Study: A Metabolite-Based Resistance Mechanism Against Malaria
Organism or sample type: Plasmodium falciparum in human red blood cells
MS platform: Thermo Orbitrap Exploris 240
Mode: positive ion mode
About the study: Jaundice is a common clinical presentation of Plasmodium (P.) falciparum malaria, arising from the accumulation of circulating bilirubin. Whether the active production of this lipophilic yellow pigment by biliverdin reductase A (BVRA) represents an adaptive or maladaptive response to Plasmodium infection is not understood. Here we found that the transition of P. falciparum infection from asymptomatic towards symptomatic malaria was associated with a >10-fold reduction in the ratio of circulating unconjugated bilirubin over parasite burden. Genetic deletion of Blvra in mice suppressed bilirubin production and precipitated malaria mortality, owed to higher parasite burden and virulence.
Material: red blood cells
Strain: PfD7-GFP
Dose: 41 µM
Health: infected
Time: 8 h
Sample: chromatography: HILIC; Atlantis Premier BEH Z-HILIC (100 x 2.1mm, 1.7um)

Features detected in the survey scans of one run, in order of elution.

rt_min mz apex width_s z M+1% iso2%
0.75 579.425 1.1e5 5 2 43 -
0.75 637.467 9.4e4 5 2 49 -
0.75 601.439 9.3e4 6 2 52 -
0.75 688.519 9.1e4 6 - - -
0.75 492.363 8.8e4 5 2 35 -
0.75 615.454 8.7e4 6 1 49 -
0.75 623.452 8.6e4 6 2 84 -
0.75 480.334 8.4e4 5 2 55 -
0.75 576.410 8.3e4 5 - - -
0.75 530.347 8.1e4 4 - - -
0.75 536.389 8.0e4 4 - - -
0.75 463.342 7.8e4 6 - - -
0.75 557.413 7.7e4 6 2 54 -
0.75 645.465 7.5e4 6 2 95 -
0.75 620.436 7.2e4 4 - - -
0.75 514.376 7.0e4 6 2 70 -
0.75 470.350 7.0e4 5 - - -
0.75 502.347 7.0e4 8 2 55 -
0.75 403.232 6.8e4 4 - - -
0.75 689.491 6.8e4 5 2 91 -
0.75 703.506 6.8e4 5 2 62 -
0.75 507.368 6.7e4 5 - - -
0.75 488.358 6.7e4 5 - - -
0.75 535.399 6.6e4 6 - - -
0.75 485.356 6.6e4 6 - - -
0.75 732.545 6.5e4 6 - - -
0.75 711.503 6.3e4 4 - - -
0.75 593.441 6.1e4 6 - - -
0.75 444.331 6.1e4 5 - - -
0.75 513.386 5.7e4 5 - - -
0.75 580.415 5.6e4 4 - - -
0.75 529.381 5.5e4 4 2 54 -
0.75 733.517 5.4e4 5 - - -
0.75 658.509 5.2e4 7 - - -
0.75 590.400 5.0e4 7 - - -
0.75 681.995 4.8e4 5 - - -
0.75 678.477 4.8e4 4 - - -
0.75 571.428 4.7e4 5 - - -
0.75 282.279 4.6e4 12 - - -
0.75 766.530 4.5e4 6 - - -
0.75 406.279 4.5e4 7 - - -
0.75 400.305 4.4e4 8 - - -
0.75 422.384 4.2e4 6 - - -
0.75 558.402 4.1e4 5 2 68 -
0.75 702.535 3.8e4 6 - - -
0.76 424.363 3.3e5 6 1 19 -
0.76 394.352 3.1e5 6 1 25 -
0.76 336.310 2.8e5 6 1 21 -
0.76 380.337 2.5e5 6 1 21 -
0.76 468.389 2.4e5 6 1 27 -
0.76 512.415 1.8e5 6 1 32 -
0.76 556.441 1.8e5 6 1 35 -
0.76 333.299 1.6e5 6 - - -
0.76 378.357 1.5e5 6 - - -
0.76 600.467 1.4e5 6 1 39 -
0.76 319.284 1.0e5 6 - - -
0.76 296.258 1.0e5 6 - - -
0.76 291.253 8.6e4 6 - - -
0.76 426.306 8.6e4 5 - - -
0.76 524.360 8.0e4 6 2 60 -
0.76 484.347 7.9e4 5 - - -
0.76 542.389 7.6e4 5 - - -
0.76 322.295 7.1e4 5 - - -
0.76 417.166 6.9e4 8 - - -
0.76 274.146 6.8e4 6 - - -
0.76 418.243 6.8e4 7 - - -
0.76 298.274 6.8e4 10 - - -
0.76 532.383 6.6e4 4 - - -
0.76 352.305 6.5e4 6 - - -
0.76 267.172 5.7e4 10 - - -
0.76 378.212 5.7e4 7 - - -
0.76 660.148 5.4e4 4 - - -
0.76 363.310 5.2e4 6 - - -
0.76 498.363 5.2e4 5 - - -
0.76 327.008 5.1e4 4 - - -
0.76 440.357 4.5e4 6 - - -
0.76 370.259 4.3e4 6 - - -
0.76 521.384 4.1e4 4 - - -
0.76 174.956 4.0e4 42 - - -
0.78 500.379 4.5e5 5 1 27 -
0.78 460.269 2.6e5 5 1 28 -
0.78 359.160 1.7e5 6 - - -
0.78 661.155 1.5e5 6 1 37 -
0.78 308.279 1.5e5 6 - - -
0.78 415.211 1.3e5 5 - - -
0.78 558.420 1.1e5 6 - - -
0.78 678.182 1.0e5 5 1 36 -
0.78 301.154 9.1e4 5 - - -
0.78 440.321 7.7e4 5 - - -
0.78 280.263 7.2e4 6 - - -
0.78 396.331 6.6e4 6 - - -
0.78 613.265 6.3e4 5 - - -
0.78 386.253 6.2e4 6 - - -
0.78 546.374 6.0e4 6 2 85 -
0.78 330.263 6.0e4 5 - - -
0.78 615.244 5.8e4 6 - - -
0.78 343.128 5.8e4 8 - - -
0.78 305.268 5.2e4 5 - - -
0.78 568.386 5.1e4 6 2 94 -
0.78 325.200 4.9e4 6 - - -
0.78 294.242 4.8e4 4 - - -
0.78 410.347 4.5e4 7 - - -
0.78 435.212 4.3e4 5 - - -
0.78 200.201 3.8e4 7 - - -
0.80 331.128 3.9e5 5 - - -
0.80 294.227 3.4e5 6 1 15 -
0.80 277.201 2.6e5 4 - - -
0.80 432.237 2.5e5 6 1 26 -
0.80 269.128 2.2e5 5 - - -
0.80 178.086 2.2e5 5 - - -
0.80 171.138 2.0e5 4 - - -
0.80 547.218 1.9e5 6 1 32 -
0.80 322.258 1.5e5 5 - - -
0.80 391.186 1.5e5 6 - - -
0.80 208.096 1.4e5 4 - - -
0.80 293.195 1.2e5 5 - - -
0.80 368.264 8.5e4 6 - - -
0.80 311.185 7.9e4 5 - - -
0.80 328.211 6.8e4 8 - - -
0.80 341.195 6.7e4 4 - - -
0.80 225.148 6.5e4 6 - - -
0.80 172.169 6.3e4 4 - - -
0.80 338.253 6.3e4 8 - - -
0.80 356.243 6.2e4 5 - - -
0.80 222.149 5.2e4 6 - - -
0.80 300.216 5.1e4 6 - - -
0.80 358.222 4.9e4 6 - - -
0.80 269.174 4.6e4 4 - - -
0.80 335.279 4.0e4 4 - - -
0.80 388.269 3.8e4 5 - - -
0.81 375.154 4.6e5 6 1 21 -
0.81 228.195 3.9e5 8 1 12 -
0.81 392.217 3.4e5 5 1 25 -
0.81 369.142 1.8e5 5 - - -
0.81 625.177 1.8e5 6 1 37 70
0.81 255.112 1.5e5 7 - - -
0.81 271.107 1.3e5 4 - - -
0.81 382.279 1.2e5 6 - - -
0.81 198.112 8.1e4 6 - - -
0.81 385.115 7.5e4 5 - - -
0.81 414.284 7.3e4 6 - - -
0.81 310.222 7.2e4 8 - - -
0.81 285.123 5.4e4 8 - - -
0.81 344.243 5.1e4 7 - - -
0.81 542.249 5.0e4 5 - - -
0.81 286.201 5.0e4 5 - - -
0.81 272.185 4.9e4 5 - - -
0.81 360.201 4.7e4 4 - - -
0.81 304.175 4.7e4 7 - - -
0.81 316.175 4.0e4 6 - - -
0.81 241.143 3.9e4 6 - - -
0.83 80.049 4.4e5 7 - - -
0.83 367.268 3.1e5 6 - - -
0.83 82.065 2.4e5 6 - - -
0.83 240.086 2.1e5 7 - - -
0.83 214.180 2.0e5 5 - - -
0.83 404.206 1.6e5 5 1 43 -
0.83 407.181 1.3e5 6 - - -
0.83 324.238 1.2e5 6 - - -
0.83 376.175 1.0e5 3 - - -
0.83 227.127 8.8e4 6 - - -
0.83 421.196 7.2e4 6 - - -
0.83 274.165 7.2e4 4 - - -
0.83 360.238 6.8e4 7 - - -
0.83 629.173 6.5e4 6 - - -
0.83 452.238 6.1e4 4 - - -
0.83 330.227 6.0e4 6 - - -
0.83 287.139 6.0e4 4 - - -
0.83 389.170 5.6e4 7 - - -
0.83 412.326 5.1e4 6 - - -
0.83 389.250 5.0e4 4 - - -
0.83 354.248 4.6e4 11 - - -
0.83 466.197 4.3e4 6 - - -
0.83 314.196 4.3e4 5 - - -
0.83 344.206 4.1e4 5 - - -
0.84 152.070 3.3e5 5 - - -
0.84 272.112 3.0e5 6 - - -
0.84 226.180 2.4e5 5 - - -
0.84 182.154 2.0e5 4 - - -
0.84 200.164 2.0e5 5 - - -
0.84 665.244 1.9e5 6 1 39 -
0.84 354.284 1.7e5 4 - - -
0.84 438.259 1.7e5 6 - - -
0.84 180.102 9.6e4 4 - - -
0.84 231.159 7.0e4 4 - - -
0.84 288.180 6.2e4 5 - - -
0.84 266.196 6.1e4 4 - - -
0.84 370.279 5.8e4 6 - - -
0.84 494.191 5.6e4 6 - - -
0.84 498.223 5.3e4 6 - - -
0.84 426.269 5.0e4 4 - - -
0.84 330.191 4.9e4 5 - - -
0.84 415.183 4.5e4 4 - - -
0.84 267.159 4.5e4 6 - - -
0.84 242.175 4.2e4 5 - - -
0.86 244.190 3.0e5 5 - - -
0.86 599.249 2.4e5 6 1 30 -
0.86 194.081 2.1e5 7 - - -
0.86 624.170 8.8e4 8 - - -
0.86 230.175 7.8e4 10 - - -
